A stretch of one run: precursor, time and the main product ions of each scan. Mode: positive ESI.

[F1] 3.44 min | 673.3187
151.040,19
151.079,8
163.077,16
171.062,8
181.049,100
182.052,12
199.058,13
283.094,7
285.110,8
313.091,16
325.102,8
327.159,7
331.154,22
343.101,40
343.157,7
344.113,8
377.182,9
439.174,8

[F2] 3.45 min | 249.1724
99.044,65
105.069,62
109.065,70
120.078,76
121.063,59
125.100,70
136.047,62
147.049,84
153.086,59
173.063,86
179.128,59
188.082,62
197.012,62
201.029,59
212.086,62
228.021,62
247.088,100
247.126,65

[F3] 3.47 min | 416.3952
98.097,46
178.057,41
181.084,49
183.104,61
193.086,41
198.134,54
211.138,74
227.049,43
233.078,41
260.085,41
260.185,92
300.215,64
346.228,41
350.138,44
382.293,43
398.153,48
400.304,100
414.135,43

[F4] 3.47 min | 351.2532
95.084,34
128.054,34
153.128,31
166.091,38
184.106,30
193.127,31
195.105,31
213.106,30
221.150,34
237.071,32
251.093,35
251.118,32
263.162,30
296.164,34
319.148,34
333.203,44
349.164,73
349.198,100

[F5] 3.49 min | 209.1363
95.049,6
103.053,6
105.033,55
109.100,10
118.039,7
121.028,7
121.104,7
133.102,12
147.174,7
149.060,100
149.096,7
150.060,11
151.112,8
153.091,15
154.062,7
173.136,7
175.093,7
193.124,7

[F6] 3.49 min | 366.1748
105.069,48
113.098,50
123.075,48
138.065,50
149.124,48
192.090,48
193.122,46
205.122,46
237.110,52
240.162,52
243.098,80
247.088,100
263.104,50
267.102,48
276.099,48
293.177,67
348.208,46
349.199,52

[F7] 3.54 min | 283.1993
107.049,100
108.052,13
121.063,8
133.065,17
147.081,7
189.127,26
190.131,8
281.144,4

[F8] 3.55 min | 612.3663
97.029,8
107.050,27
115.040,18
131.052,15
133.050,26
134.054,8
150.077,12
267.164,8
283.170,100
284.173,19
295.102,17
301.176,8
307.171,46
325.185,9
349.180,17
361.183,12
379.191,10
609.348,8

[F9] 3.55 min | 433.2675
107.049,50
108.052,6
131.049,21
132.052,6
145.064,6
147.082,10
149.061,6
173.096,8
187.112,14
189.130,6
213.129,6
307.169,100
308.174,22
349.181,36
361.181,23
362.180,7
379.193,11
380.190,9

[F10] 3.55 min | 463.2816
107.049,77
144.058,26
145.066,17
171.088,19
173.060,35
280.134,16
283.170,40
307.168,100
308.169,23
319.173,16
331.168,23
349.179,77
355.169,20
373.182,23
374.187,17
391.192,18
392.199,17
410.204,16

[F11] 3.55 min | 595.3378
107.049,39
115.037,19
131.050,23
133.049,40
145.065,12
147.079,18
173.059,12
277.086,12
283.169,29
295.100,17
307.169,100
308.174,31
349.179,36
350.181,21
361.176,21
366.136,13
379.186,23
409.195,15

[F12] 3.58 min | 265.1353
102.047,12
115.055,29
117.069,14
130.040,14
131.049,9
145.063,22
147.043,10
148.046,8
155.063,12
173.059,73
190.062,42
191.066,15
203.072,16
205.085,100
206.089,12
217.086,55
223.100,13
235.097,16

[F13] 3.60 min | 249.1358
109.062,73
115.062,73
123.088,77
149.132,73
155.087,73
165.027,80
165.917,80
174.071,73
185.022,70
200.088,83
205.168,73
208.077,87
215.145,70
224.004,97
231.096,77
233.117,87
238.069,100
239.003,80

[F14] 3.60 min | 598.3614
97.103,20
119.088,21
124.997,30
151.049,19
184.075,100
185.079,45
199.077,19
265.072,27
282.171,20
337.103,31
389.148,21
392.099,23
477.287,26
514.529,18
562.075,21
566.397,19
595.340,31
596.350,19

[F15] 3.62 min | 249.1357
111.042,64
123.126,61
135.119,78
149.069,56
155.108,69
160.994,53
161.095,100
162.097,44
171.117,75
209.192,53
215.023,53
219.095,58
221.089,58
231.091,56
233.110,64
238.939,69
242.115,53
247.130,56

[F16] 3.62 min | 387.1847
137.102,19
153.057,21
167.072,25
195.067,23
206.071,38
223.077,19
247.072,20
305.077,23
319.099,30
320.101,29
324.094,20
337.106,100
338.110,34
339.122,24
351.122,46
351.216,18
359.149,25
369.135,66

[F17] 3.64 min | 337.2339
112.994,67
137.039,67
157.107,67
159.044,70
197.099,82
203.035,82
227.127,67
228.087,67
247.174,76
258.111,76
264.118,82
304.214,67
319.195,76
320.190,82
320.257,82
321.236,73
335.135,100
335.177,100

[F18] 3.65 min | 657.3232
107.050,10
133.065,6
149.060,6
181.049,100
182.054,14
199.060,12
321.147,11
339.157,9
343.102,34
344.107,12

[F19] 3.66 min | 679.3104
109.068,8
147.119,7
181.053,8
227.118,5
238.171,6
337.103,39
337.197,12
338.107,7
339.102,6
365.135,100
365.198,9
366.141,21
367.145,7
367.211,10
510.721,6
521.017,6
571.728,6
585.987,6

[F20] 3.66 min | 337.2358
104.061,28
119.059,33
127.073,32
135.086,32
137.060,29
141.095,28
173.121,29
189.008,32
225.096,29
227.097,32
228.078,41
247.095,30
308.173,29
321.177,45
323.114,30
323.146,38
335.183,100
335.235,50

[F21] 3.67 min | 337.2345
129.073,19
151.073,36
164.871,17
169.103,18
197.122,20
207.106,20
209.097,17
213.109,19
223.145,19
228.129,19
259.169,19
271.704,23
274.035,20
274.128,23
276.179,21
277.211,18
279.154,19
335.183,100

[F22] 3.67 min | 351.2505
105.071,19
107.088,19
127.039,17
129.068,16
135.114,18
149.136,16
151.073,16
159.085,23
205.080,16
229.073,19
229.157,16
234.089,19
243.152,19
253.173,16
254.140,19
349.097,18
349.165,46
349.199,100

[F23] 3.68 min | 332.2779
105.033,44
106.036,10
142.082,6
149.059,100
150.064,17
159.059,6
162.133,7
168.057,7
211.185,6
244.170,6
256.115,6
279.198,27
280.201,9
290.036,7
291.061,7
295.159,6
297.208,9
330.210,6

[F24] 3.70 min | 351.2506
105.035,17
112.085,14
142.074,14
155.106,15
165.091,23
184.071,17
195.100,17
205.124,20
235.161,24
263.082,16
268.068,14
269.143,15
294.077,15
332.668,17
333.107,17
333.215,19
349.163,41
349.201,100

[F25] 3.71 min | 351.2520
95.082,7
107.084,8
111.079,7
123.110,7
139.078,9
219.100,7
229.151,7
235.129,7
247.189,10
249.150,7
287.085,7
315.196,14
329.672,7
333.212,8
335.209,7
346.091,9
349.165,14
349.197,100

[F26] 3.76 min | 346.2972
105.032,12
106.034,10
119.085,10
149.095,19
151.113,12
155.107,14
164.079,17
175.146,14
193.161,21
194.165,9
211.170,29
257.185,12
275.198,27
291.155,11
293.207,54
294.218,11
311.221,100
312.224,29

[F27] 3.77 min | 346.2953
105.032,14
106.036,9
107.085,9
123.080,9
155.108,12
156.106,9
163.074,18
164.076,25
169.122,12
183.105,10
193.158,23
211.170,75
212.171,9
275.198,29
293.211,53
294.214,23
311.222,100
312.225,41

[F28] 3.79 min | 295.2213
95.084,13
107.049,15
125.059,15
125.097,14
131.050,18
149.135,14
153.089,13
155.106,14
165.126,16
181.125,16
191.106,19
197.113,17
209.116,100
210.119,20
237.088,20
257.242,22
277.184,18
293.172,46

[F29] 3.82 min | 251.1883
105.031,55
109.027,39
111.081,52
119.085,39
121.029,40
123.046,39
133.965,34
140.119,39
182.153,40
191.069,34
191.096,37
209.111,37
222.104,36
231.090,40
233.150,58
236.168,44
239.061,34
249.146,100

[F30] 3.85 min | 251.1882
106.060,26
135.114,29
138.058,24
149.018,28
151.107,32
167.108,24
191.030,29
197.008,27
207.150,31
218.174,27
221.097,26
222.106,31
233.083,29
233.116,44
233.152,68
234.144,27
239.074,26
249.146,100

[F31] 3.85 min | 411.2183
106.039,6
217.083,100
218.088,15
219.085,5
234.089,4
287.047,6
291.126,5
293.211,4
305.060,6
311.123,8
355.189,4
375.241,5
377.225,5
404.242,5

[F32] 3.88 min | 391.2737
95.086,9
129.066,9
147.046,9
203.131,13
204.130,13
205.125,9
213.111,13
214.117,11
217.145,20
219.074,10
227.129,20
231.122,13
232.125,9
245.137,40
355.107,9
355.209,24
373.221,100
374.225,11

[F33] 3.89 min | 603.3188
105.034,4
233.071,4
261.110,17
262.109,6
365.136,100
366.140,35
367.146,5
427.764,4

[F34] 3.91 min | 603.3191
141.067,5
188.110,6
209.094,4
261.109,21
363.174,4
365.136,100
365.188,5
366.139,31
367.143,6
387.143,8
404.242,4
461.296,5
467.268,4

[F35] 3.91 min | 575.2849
108.088,7
125.095,8
133.109,6
159.100,6
239.184,6
246.090,6
261.109,25
262.113,9
294.118,6
297.215,6
317.151,6
335.197,10
336.186,9
337.104,100
338.107,32
365.138,11
461.749,6
485.331,8

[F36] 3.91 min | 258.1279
90.929,8
93.071,9
103.053,7
105.033,39
106.033,9
124.083,8
143.107,10
163.076,100
164.078,26
175.099,8
209.085,8
221.041,7
221.118,8
235.918,9
236.095,10
237.000,8
238.116,10
239.129,52

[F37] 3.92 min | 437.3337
95.051,26
99.044,31
120.054,31
125.095,30
167.105,28
199.111,30
211.134,26
213.095,30
229.178,32
289.066,26
292.205,31
307.186,28
349.242,29
382.719,29
392.103,32
435.236,69
435.250,55
435.266,100

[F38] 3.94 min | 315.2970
105.034,23
149.060,74
150.064,9
212.201,100
213.204,12
214.207,8

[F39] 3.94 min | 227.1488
123.079,50
123.119,100
137.090,42
139.108,46
149.059,92
150.066,65
151.113,75
155.105,46
163.959,63
184.104,52
190.073,50
193.094,44
193.119,44
204.875,48
208.106,52
209.108,44
209.156,44
217.098,46

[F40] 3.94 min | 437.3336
109.027,32
138.067,32
149.062,34
191.080,51
225.109,49
226.032,38
227.123,78
228.093,32
233.074,42
247.164,36
251.128,31
256.109,39
289.131,32
319.109,31
321.178,36
417.225,49
435.240,100
435.272,84

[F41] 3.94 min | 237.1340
105.033,100
117.000,17
123.075,17
160.067,16
161.097,18
163.074,94
163.150,13
164.078,22
176.068,17
184.071,17
194.068,18
197.110,13
206.109,18
217.121,13
219.150,69
220.135,23
221.127,15
235.170,30

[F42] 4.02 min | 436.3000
111.084,20
157.083,22
159.102,22
165.078,21
213.112,41
214.122,22
227.128,70
231.123,50
245.138,100
267.145,21
284.056,20
293.195,20
379.150,22
401.219,75
402.209,30
409.117,25
419.279,27
422.230,22

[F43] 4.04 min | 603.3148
261.111,27
262.114,10
365.138,100
366.138,27

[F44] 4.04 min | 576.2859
155.068,4
160.991,7
178.999,5
215.020,6
258.152,4
261.108,71
262.108,6
337.103,100
338.108,18
340.069,13
358.079,21
455.168,5
457.160,4
466.654,4
519.316,4
543.303,4

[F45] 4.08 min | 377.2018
160.990,6
179.003,4
197.011,7
215.022,5
258.101,100
295.086,10

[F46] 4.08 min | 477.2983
105.033,55
106.040,6
117.092,12
123.045,7
143.109,9
163.075,100
164.080,21
239.128,61
240.133,19
241.133,10
257.983,6
335.189,6
344.687,6
348.102,6
457.241,10
458.252,7
475.224,8
475.256,7

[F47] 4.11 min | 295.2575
121.064,18
125.096,31
131.086,17
133.102,33
135.119,28
139.113,22
145.099,21
149.135,19
151.112,27
161.134,17
163.114,25
179.145,35
189.111,41
241.193,16
249.222,23
257.067,17
277.216,100
278.221,31

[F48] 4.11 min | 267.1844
91.056,80
109.062,37
125.057,37
140.103,37
143.086,42
161.102,42
176.042,39
177.088,41
181.119,41
191.104,41
203.075,42
203.100,47
209.122,95
219.793,53
233.044,41
249.144,54
255.050,44
265.149,100

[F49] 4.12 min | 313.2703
105.034,39
117.071,8
139.114,11
149.060,100
150.065,9
159.119,10
161.135,13
167.141,13
195.102,7
206.160,8
207.046,8
209.128,8
241.195,9
249.218,7
275.195,9
277.218,34
278.224,11
295.225,19

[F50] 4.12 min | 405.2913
171.102,11
189.113,5
217.143,15
227.128,18
245.139,20
369.228,20
370.231,5
387.238,100
388.241,16

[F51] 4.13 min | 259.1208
95.092,27
101.059,25
109.059,24
120.078,25
139.071,21
145.095,21
159.152,24
163.074,41
164.079,68
165.081,26
171.063,22
174.095,23
175.080,30
199.166,100
211.137,25
211.999,24
231.124,26
257.233,25

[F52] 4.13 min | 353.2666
91.054,27
108.078,28
109.060,26
170.040,28
183.096,27
184.133,28
194.093,29
205.128,29
209.155,29
255.152,39
258.104,31
283.204,27
297.225,27
335.225,55
336.253,29
343.157,27
351.174,100
351.217,61

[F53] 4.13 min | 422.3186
164.986,11
171.099,11
189.110,15
205.068,11
217.146,13
227.129,18
245.135,30
246.143,17
254.102,11
261.108,22
294.230,11
327.664,12
369.223,25
370.242,11
385.259,14
387.237,100
389.246,16
419.244,11

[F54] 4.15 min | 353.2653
127.111,26
134.129,30
167.092,24
169.092,21
175.112,58
204.067,22
205.120,22
209.071,24
222.095,24
237.077,26
291.206,23
312.031,24
326.234,26
333.201,24
335.200,23
335.262,32
336.136,23
351.215,100

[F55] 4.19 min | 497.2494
107.087,5
110.979,6
117.066,9
145.030,5
161.130,5
261.108,100
262.112,12
267.168,6
267.200,6
289.139,6
322.035,7
437.176,8
437.311,5
445.281,8
459.276,6
461.335,6
463.312,9
495.315,6

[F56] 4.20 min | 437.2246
105.068,15
116.062,14
121.067,11
141.085,13
147.111,11
150.944,11
226.085,18
233.162,12
235.132,23
281.164,12
294.074,13
317.134,23
377.157,100
378.157,23
403.260,14
420.235,11
435.229,43
435.267,21

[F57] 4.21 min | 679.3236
95.012,9
100.080,9
117.037,9
167.076,10
188.156,9
314.195,8
337.105,46
337.196,9
338.107,15
339.109,13
363.272,11
365.137,100
366.141,22
367.140,10
378.247,10
444.097,9
477.952,10
579.699,9

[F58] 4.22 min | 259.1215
103.080,41
105.035,36
106.041,39
110.042,41
111.081,42
112.083,38
117.009,38
137.090,36
163.073,50
164.078,100
186.075,42
199.029,42
199.175,38
201.127,38
204.155,47
240.135,47
245.067,56
257.247,56

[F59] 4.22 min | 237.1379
91.060,6
97.066,6
98.065,10
98.971,5
105.033,70
106.035,11
115.075,30
125.096,10
129.052,5
138.133,6
153.098,6
161.109,7
163.076,100
164.080,7
189.049,7
195.144,5
219.047,5
227.051,7

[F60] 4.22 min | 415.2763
97.072,17
105.068,17
117.069,31
125.095,48
128.063,17
135.082,20
171.102,100
184.071,24
189.113,54
190.115,20
227.129,86
239.127,29
261.113,19
287.193,18
381.227,21
397.222,32
398.226,20
413.217,19

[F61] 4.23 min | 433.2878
97.100,4
125.095,10
171.101,9
189.112,6
227.128,61
228.130,7
245.138,100
246.143,15
397.222,26
398.225,5
415.231,79
416.238,16

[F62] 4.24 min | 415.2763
125.098,22
143.106,15
149.100,9
169.120,13
171.103,51
172.102,11
189.112,32
190.116,10
191.070,12
207.143,9
227.128,100
228.133,15
239.135,18
261.109,25
340.697,9
343.228,10
361.231,10
397.222,43

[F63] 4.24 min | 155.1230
91.057,5
95.085,6
109.064,5
109.101,100
110.104,13
113.060,6
119.083,17
137.096,39
138.097,8
153.093,5

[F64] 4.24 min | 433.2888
125.096,4
135.082,5
171.101,6
189.110,6
190.118,4
227.128,52
228.128,13
245.138,100
246.142,16
397.224,24
398.228,14
415.232,44
416.238,14
417.240,5

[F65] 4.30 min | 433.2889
107.085,5
125.096,6
171.102,9
189.112,6
227.128,94
228.132,15
245.138,49
246.142,6
397.223,30
398.224,10
415.232,100
416.237,24

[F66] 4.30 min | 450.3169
97.102,4
107.087,4
135.084,4
189.113,6
227.050,4
227.128,67
228.129,14
245.138,35
397.221,29
398.221,9
399.226,4
415.232,100
416.236,17
417.238,10
447.225,4
448.286,4

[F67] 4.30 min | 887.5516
129.070,10
131.084,10
135.089,9
142.084,9
151.112,9
155.090,9
159.114,12
243.065,10
245.132,13
309.165,12
393.225,10
441.758,10
455.228,100
456.227,40
457.229,14
471.201,15
521.352,10
703.126,12

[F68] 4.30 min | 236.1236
97.105,6
105.034,14
105.067,6
117.096,11
124.990,6
130.064,7
137.058,6
143.000,6
147.082,6
158.936,8
163.075,100
177.090,6
189.038,7
207.040,8
209.048,11
215.099,6
225.112,6
234.081,26

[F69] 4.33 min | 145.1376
97.103,11
103.076,71
104.079,10
105.033,10
107.086,11
109.099,24
115.076,57
116.081,10
117.091,100
118.091,10
119.089,11
122.021,9
125.099,14
127.111,18
133.017,10
136.995,10

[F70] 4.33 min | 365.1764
95.050,16
121.063,12
135.056,12
144.992,12
155.105,13
189.109,13
195.094,20
195.138,14
221.088,18
243.100,26
246.159,13
247.133,20
327.181,20
330.203,14
345.192,29
349.037,13
363.165,19
363.207,100

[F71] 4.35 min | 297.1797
103.051,4
107.049,100
107.082,4
108.052,15
113.096,4
133.064,12
135.120,5
145.064,4
162.070,4
183.099,4
209.114,5
210.087,4
210.121,4
228.126,6
229.001,4
242.136,5
277.216,6
286.113,5

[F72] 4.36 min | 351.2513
105.069,48
115.079,42
151.095,70
175.114,40
183.032,40
197.012,45
211.111,40
211.146,40
221.156,60
235.149,37
247.080,37
255.183,38
297.106,38
299.224,42
306.065,40
322.653,40
334.174,43
349.197,100

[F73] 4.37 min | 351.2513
141.145,56
143.105,46
176.036,44
176.079,54
197.121,48
209.128,48
227.130,50
233.120,44
236.107,48
264.105,50
264.128,42
268.104,50
279.141,50
295.046,46
307.186,52
317.212,58
318.222,46
349.195,100

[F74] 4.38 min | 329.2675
105.032,35
107.085,9
119.085,12
121.101,14
139.112,10
147.116,17
149.059,100
150.063,11
155.105,14
157.124,9
159.115,9
167.105,12
201.083,9
207.049,12
224.138,9
261.105,15
293.209,57
311.240,11

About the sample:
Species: Homo sapiens
MS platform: maXis
Preparation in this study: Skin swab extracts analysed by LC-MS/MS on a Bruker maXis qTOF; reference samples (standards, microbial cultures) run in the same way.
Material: skin swab
Study: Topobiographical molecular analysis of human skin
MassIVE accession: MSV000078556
